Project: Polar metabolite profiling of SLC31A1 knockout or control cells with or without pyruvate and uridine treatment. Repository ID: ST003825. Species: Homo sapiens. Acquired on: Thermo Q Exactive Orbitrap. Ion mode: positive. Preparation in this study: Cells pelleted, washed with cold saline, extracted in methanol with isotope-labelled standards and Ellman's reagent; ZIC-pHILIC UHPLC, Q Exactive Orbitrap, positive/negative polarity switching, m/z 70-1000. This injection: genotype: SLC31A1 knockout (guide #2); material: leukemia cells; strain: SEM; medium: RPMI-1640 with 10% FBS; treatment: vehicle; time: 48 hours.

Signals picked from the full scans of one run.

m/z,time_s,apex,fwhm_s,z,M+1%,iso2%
215.139,177,1.1e5,30,-,-,-
296.123,177,9.9e4,46,-,-,-
128.071,177,8.6e4,46,-,-,-
905.589,177,5.2e4,27,-,-,-
237.196,177,4.7e4,15,-,-,-
143.082,177,4.4e4,14,-,-,-
297.107,179,3.6e5,55,-,-,-
239.102,179,2.0e5,33,-,-,-
192.087,179,1.3e5,16,-,-,-
184.084,179,1.1e5,21,-,-,-
166.092,179,9.9e4,24,-,-,-
377.261,179,8.4e4,13,-,-,-
472.915,179,5.8e4,15,-,-,-
343.153,179,4.9e4,12,-,-,-
298.139,179,4.5e4,6,-,-,-
144.066,180,1.1e5,46,-,-,-
289.103,180,4.7e4,18,-,-,-
126.074,180,4.3e4,30,-,-,-
166.041,180,4.2e4,20,-,-,-
324.064,180,4.0e4,21,-,-,-
136.087,182,3.0e5,21,-,-,-
156.065,182,2.8e5,65,-,-,-
159.076,182,1.8e5,55,-,-,-
303.070,182,1.8e5,22,-,-,-
218.102,182,1.8e5,33,-,-,-
340.112,182,1.7e5,51,-,-,-
158.081,182,9.3e4,66,-,-,-
170.092,182,9.1e4,28,-,-,-
142.123,182,8.9e4,36,-,-,-
483.907,182,7.7e4,27,-,-,-
250.093,182,7.5e4,10,-,-,-
280.129,182,6.2e4,22,-,-,-
97.076,182,6.0e4,28,-,-,-
212.103,182,5.8e4,19,-,-,-
316.125,182,5.1e4,13,-,-,-
199.071,182,4.9e4,29,-,-,-
644.064,182,4.7e4,7,-,-,-
279.058,183,2.1e5,19,-,-,-
211.071,183,1.6e5,40,-,-,-
140.071,183,1.3e5,36,-,-,-
243.112,183,1.1e5,18,-,-,-
484.900,183,7.1e4,25,-,-,-
154.086,183,7.1e4,25,-,-,-
294.108,183,7.1e4,46,-,-,-
532.015,183,7.0e4,16,-,-,-
253.128,183,5.2e4,16,-,-,-
910.845,185,2.7e5,18,1,40,41
905.889,185,2.5e5,16,-,-,-
907.886,185,1.0e5,18,-,-,-
548.010,185,8.8e4,16,-,-,-
900.854,185,8.2e4,12,-,-,-
281.113,185,6.2e4,28,-,-,-
163.133,185,4.5e4,6,-,-,-
776.550,185,3.9e4,12,-,-,-
187.071,186,6.6e4,24,-,-,-
172.116,186,6.6e4,97,-,-,-
243.097,186,5.4e4,50,-,-,-
894.846,188,2.1e5,15,1,40,45
255.097,188,1.7e5,22,-,-,-
327.118,188,1.3e5,25,-,-,-
199.108,188,9.8e4,34,-,-,-
167.094,188,9.7e4,28,-,-,-
224.055,188,8.7e4,21,-,-,-
200.092,188,7.7e4,46,-,-,-
487.004,188,7.4e4,32,-,-,-
97.102,188,7.4e4,15,-,-,-
311.087,188,6.7e4,31,-,-,-
298.110,188,6.0e4,66,-,-,-
926.819,188,4.6e4,12,-,-,-
185.083,189,3.6e5,12,-,-,-
311.073,189,3.5e5,10,-,-,-
523.955,189,1.9e5,18,-,-,-
185.080,189,1.2e5,12,-,-,-
217.071,189,9.7e4,27,-,-,-
336.109,189,8.9e4,31,-,-,-
138.079,189,6.7e4,33,-,-,-
240.087,189,6.2e4,28,-,-,-
132.102,189,5.6e4,42,-,-,-
97.652,189,5.4e4,9,-,-,-
194.085,189,5.3e4,28,-,-,-
225.087,189,5.3e4,43,-,-,-
230.102,189,4.9e4,15,-,-,-
217.107,189,4.4e4,16,-,-,-
114.055,189,3.7e4,9,-,-,-
271.045,191,3.1e5,24,1,16,-
188.092,191,2.0e5,37,-,-,-
329.097,191,1.9e5,15,-,-,-
373.123,191,1.9e5,19,-,-,-
185.024,191,1.4e5,10,-,-,-
287.123,191,9.3e4,46,-,-,-
906.893,191,9.3e4,19,-,-,-
84.044,191,8.5e4,31,-,-,-
352.132,191,5.7e4,10,-,-,-
278.145,191,5.3e4,30,-,-,-
198.113,191,4.8e4,35,-,-,-
156.102,191,4.4e4,10,-,-,-
219.057,191,4.3e4,12,-,-,-
185.158,192,1.4e5,15,-,-,-
169.061,192,1.1e5,27,-,-,-
306.081,192,8.8e4,13,-,-,-
382.069,192,7.8e4,43,-,-,-
196.097,192,6.4e4,13,-,-,-
343.129,192,6.0e4,7,-,-,-
180.102,192,5.1e4,25,-,-,-
168.079,192,5.1e4,10,-,-,-
185.109,192,4.8e4,12,-,-,-
230.175,192,4.4e4,47,-,-,-
174.149,192,4.1e4,18,-,-,-
264.107,192,4.1e4,16,-,-,-
126.055,194,2.3e5,37,-,-,-
153.066,194,1.3e5,21,-,-,-
119.060,194,1.2e5,22,-,-,-
288.070,194,6.1e4,22,-,-,-
239.085,194,5.9e4,10,-,-,-
259.092,194,5.5e4,9,-,-,-
122.079,194,5.4e4,28,-,-,-
186.089,195,3.6e5,22,-,-,-
846.897,195,2.6e5,15,1,37,33
245.065,195,2.3e5,24,-,-,-
302.050,195,2.2e5,18,1,17,-
193.078,195,1.2e5,16,-,-,-
187.060,195,8.8e4,28,-,-,-
327.034,195,7.3e4,18,-,-,-
385.048,195,7.2e4,19,-,-,-
263.069,195,7.1e4,10,-,-,-
160.133,195,6.3e4,75,-,-,-
422.976,195,5.8e4,40,-,-,-
268.118,195,5.7e4,30,-,-,-
259.129,195,5.7e4,25,-,-,-
685.014,195,5.5e4,12,-,-,-
184.108,195,5.3e4,30,-,-,-
381.020,195,4.4e4,7,-,-,-
905.589,195,4.3e4,13,-,-,-
154.073,197,8.6e4,18,-,-,-
289.065,197,8.2e4,21,-,-,-
226.119,197,6.9e4,27,-,-,-
315.088,197,6.6e4,18,-,-,-
107.060,197,5.9e4,25,-,-,-
121.040,197,5.8e4,25,-,-,-
289.074,197,5.7e4,7,-,-,-
460.070,197,5.1e4,25,-,-,-
185.099,198,2.8e5,18,-,-,-
234.133,198,1.4e5,53,-,-,-
196.080,198,6.1e4,38,-,-,-
377.163,198,5.3e4,24,-,-,-
388.253,198,5.3e4,29,-,-,-
152.071,199,3.3e5,19,-,-,-
323.103,199,2.4e5,12,-,-,-
165.066,199,1.6e5,27,-,-,-
269.046,199,1.6e5,7,-,-,-
176.092,199,1.0e5,71,-,-,-
134.060,199,9.7e4,13,-,-,-
308.097,199,5.1e4,15,-,-,-
80.049,199,4.1e4,29,-,-,-
95.060,201,1.3e5,28,-,-,-
235.007,201,1.3e5,15,-,-,-
446.003,201,1.2e5,71,-,-,-
135.055,201,8.0e4,66,-,-,-
257.113,201,4.4e4,33,-,-,-
168.065,202,3.3e5,55,-,-,-
211.088,202,1.4e5,21,-,-,-
269.113,202,1.4e5,55,1,28,-
150.055,202,1.2e5,34,-,-,-
185.110,202,7.3e4,18,-,-,-
412.935,202,7.1e4,59,-,-,-
283.175,202,5.6e4,21,-,-,-
285.108,202,5.2e4,35,-,-,-
375.091,202,4.8e4,25,-,-,-
143.154,202,3.6e4,44,-,-,-
131.034,204,1.8e5,18,-,-,-
177.066,204,1.2e5,35,-,-,-
449.980,204,6.6e4,18,-,-,-
244.081,204,5.5e4,10,-,-,-
274.092,204,3.9e4,27,-,-,-
171.076,205,2.6e5,31,-,-,-
120.068,205,2.2e5,50,-,-,-
445.945,205,2.2e5,63,-,-,-
270.097,205,9.2e4,15,-,-,-
377.144,205,7.7e4,24,-,-,-
270.315,205,7.4e4,40,-,-,-
446.230,205,5.7e4,21,-,-,-
226.074,205,5.5e4,15,-,-,-
445.951,207,1.7e5,61,-,-,-
446.018,207,6.3e4,62,-,-,-
369.091,207,5.8e4,41,-,-,-
173.092,207,3.8e4,18,-,-,-
239.085,207,3.6e4,7,-,-,-
294.116,207,3.6e4,15,-,-,-
174.076,208,2.0e5,86,-,-,-
270.061,208,9.4e4,53,-,-,-
187.079,208,5.0e4,44,-,-,-
108.068,208,4.7e4,22,-,-,-
203.062,208,3.5e4,18,-,-,-
185.024,210,4.8e4,13,-,-,-
257.071,211,3.1e5,18,-,-,-
232.101,211,7.7e4,25,-,-,-
141.139,211,3.7e4,24,-,-,-
257.066,213,1.4e5,68,-,-,-
229.064,213,4.2e4,13,-,-,-
163.133,213,4.0e4,50,-,-,-
240.152,213,4.0e4,38,-,-,-
90.547,213,3.4e4,37,-,-,-
169.133,213,3.3e4,25,-,-,-
449.967,214,1.6e5,53,-,-,-
111.493,214,5.0e4,50,-,-,-
248.113,214,4.0e4,28,-,-,-
209.102,214,3.9e4,12,-,-,-
251.047,214,3.3e4,19,-,-,-
400.253,214,2.9e4,9,-,-,-
199.027,216,4.5e4,24,-,-,-
294.226,216,3.7e4,18,-,-,-
140.126,216,3.6e4,16,-,-,-
438.377,216,3.5e4,59,-,-,-
257.088,217,1.1e5,52,-,-,-
241.082,217,3.9e4,47,-,-,-
258.061,217,3.9e4,38,-,-,-
750.533,217,2.9e4,15,-,-,-
136.039,217,2.9e4,31,-,-,-
230.066,219,3.3e5,37,1,14,-
151.087,219,2.3e5,71,-,-,-
154.050,219,9.0e4,28,-,-,-
178.050,219,6.8e4,28,-,-,-
272.088,219,4.7e4,25,-,-,-
150.063,219,4.0e4,9,-,-,-
250.988,219,2.9e4,9,-,-,-
133.076,220,1.5e5,66,-,-,-
229.118,220,1.1e5,30,-,-,-
311.185,220,4.7e4,16,-,-,-
331.113,220,3.3e4,13,-,-,-
312.114,220,3.0e4,21,-,-,-
268.104,222,1.5e5,27,-,-,-
173.064,222,7.5e4,27,-,-,-
182.091,222,4.6e4,24,-,-,-
111.092,222,4.5e4,46,-,-,-
228.232,222,3.5e4,10,-,-,-
159.113,222,3.1e4,21,-,-,-
150.112,223,1.9e5,15,-,-,-
179.081,223,1.1e5,22,-,-,-
90.108,223,5.9e4,16,-,-,-
180.102,223,3.7e4,19,-,-,-
228.087,223,3.5e4,22,-,-,-
179.064,223,3.1e4,19,-,-,-
74.060,225,1.8e5,13,-,-,-
445.724,225,4.4e4,25,-,-,-
403.303,225,3.5e4,13,-,-,-
175.148,225,3.1e4,10,-,-,-
482.404,225,2.9e4,16,-,-,-
265.062,226,7.6e4,31,-,-,-
315.174,226,3.5e4,31,-,-,-
308.279,226,2.9e4,21,-,-,-
258.074,228,2.0e5,61,-,-,-
128.143,228,3.4e4,84,-,-,-
247.088,228,3.1e4,10,-,-,-
215.102,229,1.9e5,64,-,-,-
215.066,229,1.0e5,56,-,-,-
155.045,229,7.9e4,62,-,-,-
428.949,229,5.8e4,40,-,-,-
260.084,229,4.9e4,49,-,-,-
308.219,229,3.4e4,13,-,-,-
187.180,229,3.3e4,27,-,-,-
90.218,229,3.0e4,25,-,-,-
335.005,230,4.3e4,16,-,-,-
144.175,230,4.1e4,30,-,-,-
198.149,230,3.6e4,89,-,-,-
197.128,230,3.3e4,31,-,-,-
156.102,230,2.9e4,13,-,-,-
257.062,232,1.7e5,65,-,-,-
369.108,232,3.6e4,18,-,-,-
400.253,232,3.1e4,21,-,-,-
259.081,233,3.4e5,64,-,-,-
341.097,233,1.7e5,78,1,22,-
257.187,233,6.0e4,25,-,-,-
185.100,233,3.8e4,33,-,-,-
199.071,233,3.3e4,46,-,-,-
367.076,233,3.2e4,10,-,-,-
382.069,233,3.2e4,19,-,-,-
131.053,233,3.1e4,22,-,-,-
502.004,233,3.0e4,22,-,-,-
72.044,235,3.2e4,35,-,-,-
164.055,236,5.0e4,16,-,-,-
311.178,236,3.1e4,9,-,-,-
154.044,236,3.0e4,21,-,-,-
345.118,238,7.0e4,33,-,-,-
269.076,238,6.1e4,22,-,-,-
146.045,239,4.3e4,21,-,-,-
783.564,239,3.0e4,13,-,-,-
257.058,241,7.1e4,38,-,-,-
351.081,241,5.1e4,44,-,-,-
445.729,241,3.3e4,18,2,83,-
164.067,241,3.1e4,80,-,-,-
161.165,241,2.9e4,13,-,-,-
414.028,242,9.1e4,31,-,-,-
187.071,242,3.3e4,25,-,-,-
388.253,242,2.9e4,21,-,-,-
157.097,244,3.1e5,30,-,-,-
413.994,244,2.6e5,10,-,-,-
431.035,244,3.6e4,27,-,-,-
294.115,244,3.1e4,35,-,-,-
322.294,244,3.1e4,19,-,-,-
217.082,244,2.9e4,15,-,-,-
869.937,245,9.8e4,145,1,41,-
445.108,245,9.6e4,61,-,-,-
156.085,245,4.0e4,9,-,-,-
294.226,245,3.6e4,55,-,-,-
487.004,245,3.3e4,9,-,-,-
319.019,245,3.0e4,7,-,-,-
222.032,245,2.9e4,18,-,-,-
198.113,247,3.1e4,30,-,-,-
137.059,248,3.5e4,21,-,-,-
154.044,248,3.0e4,10,-,-,-
124.087,250,2.5e5,41,-,-,-
203.055,250,2.0e5,38,-,-,-
148.087,250,5.2e4,21,-,-,-
210.134,250,4.8e4,22,-,-,-
168.089,250,4.4e4,47,-,-,-
403.304,250,3.9e4,90,-,-,-
277.200,250,3.6e4,80,-,-,-
355.063,250,3.2e4,34,-,-,-
182.092,250,3.2e4,12,-,-,-
785.581,253,3.0e4,34,-,-,-
286.091,254,1.7e5,34,-,-,-
128.034,254,7.0e4,18,-,-,-
257.185,254,4.4e4,13,-,-,-
262.201,254,3.9e4,21,-,-,-
482.404,254,3.6e4,27,-,-,-
210.043,256,7.4e4,38,-,-,-
246.097,256,5.6e4,33,-,-,-
326.253,256,3.3e4,47,-,-,-
745.553,256,2.9e4,24,-,-,-
413.774,257,3.6e4,7,-,-,-
140.126,257,2.9e4,27,-,-,-
202.107,259,1.1e5,102,-,-,-
184.108,259,8.0e4,24,-,-,-
413.787,259,6.1e4,7,-,-,-
278.086,259,4.8e4,44,-,-,-
306.081,259,4.7e4,21,-,-,-
347.107,259,4.5e4,35,-,-,-
400.253,259,3.2e4,15,-,-,-
108.044,259,2.9e4,34,-,-,-
156.138,259,2.9e4,25,-,-,-
118.088,259,2.9e4,10,-,-,-
442.036,260,1.1e5,46,-,-,-
218.139,260,8.6e4,24,-,-,-
377.261,260,4.5e4,16,-,-,-
791.556,260,3.5e4,22,-,-,-
256.082,260,3.1e4,18,-,-,-
174.095,260,3.0e4,15,-,-,-
377.165,260,3.0e4,12,-,-,-
413.994,262,3.6e5,9,-,-,-
904.585,262,4.8e4,27,-,-,-
576.003,262,4.8e4,34,-,-,-
809.583,262,4.0e4,38,-,-,-
403.004,262,3.7e4,35,-,-,-
783.565,262,3.0e4,27,-,-,-
160.097,262,3.0e4,21,-,-,-
724.523,263,4.9e4,12,-,-,-
330.117,263,4.6e4,27,-,-,-
834.596,263,4.0e4,27,-,-,-
116.071,263,3.9e4,72,-,-,-
115.087,263,3.6e4,9,-,-,-
256.965,263,3.1e4,12,-,-,-
770.558,263,3.1e4,43,-,-,-
744.584,263,3.0e4,10,-,-,-
768.581,263,3.0e4,33,-,-,-
311.185,264,4.2e4,25,-,-,-
434.311,264,3.5e4,22,-,-,-
414.028,266,1.4e5,21,-,-,-
179.064,266,3.9e4,24,-,-,-
245.194,266,3.2e4,50,-,-,-
212.103,267,1.3e5,16,-,-,-
735.568,267,3.9e4,25,-,-,-
194.085,267,3.3e4,21,-,-,-
718.533,267,3.1e4,15,-,-,-
270.103,269,4.2e4,93,-,-,-
155.107,269,2.9e4,10,-,-,-
187.180,270,1.6e5,18,-,-,-
174.057,270,3.5e4,44,-,-,-
146.118,270,2.9e4,49,-,-,-
158.117,272,1.7e5,28,-,-,-
241.155,272,1.3e5,33,-,-,-
413.787,272,5.8e4,15,-,-,-
230.113,272,5.4e4,25,-,-,-
414.050,272,4.6e4,12,-,-,-
772.612,272,3.1e4,21,-,-,-
193.143,272,3.0e4,62,-,-,-
222.097,275,1.2e5,15,-,-,-
830.902,275,5.3e4,44,-,-,-
310.110,275,3.1e4,43,-,-,-
336.023,275,3.0e4,53,-,-,-
414.042,276,7.4e4,16,-,-,-
413.776,276,6.6e4,16,-,-,-
229.154,276,4.2e4,28,-,-,-
192.138,276,3.0e4,49,-,-,-
544.033,278,2.8e5,77,-,-,-
413.943,278,3.3e4,9,-,-,-
157.133,278,3.1e4,67,-,-,-
283.175,278,3.1e4,46,-,-,-
205.071,279,3.8e4,36,-,-,-
262.092,281,1.2e5,25,-,-,-
176.105,281,4.2e4,13,-,-,-
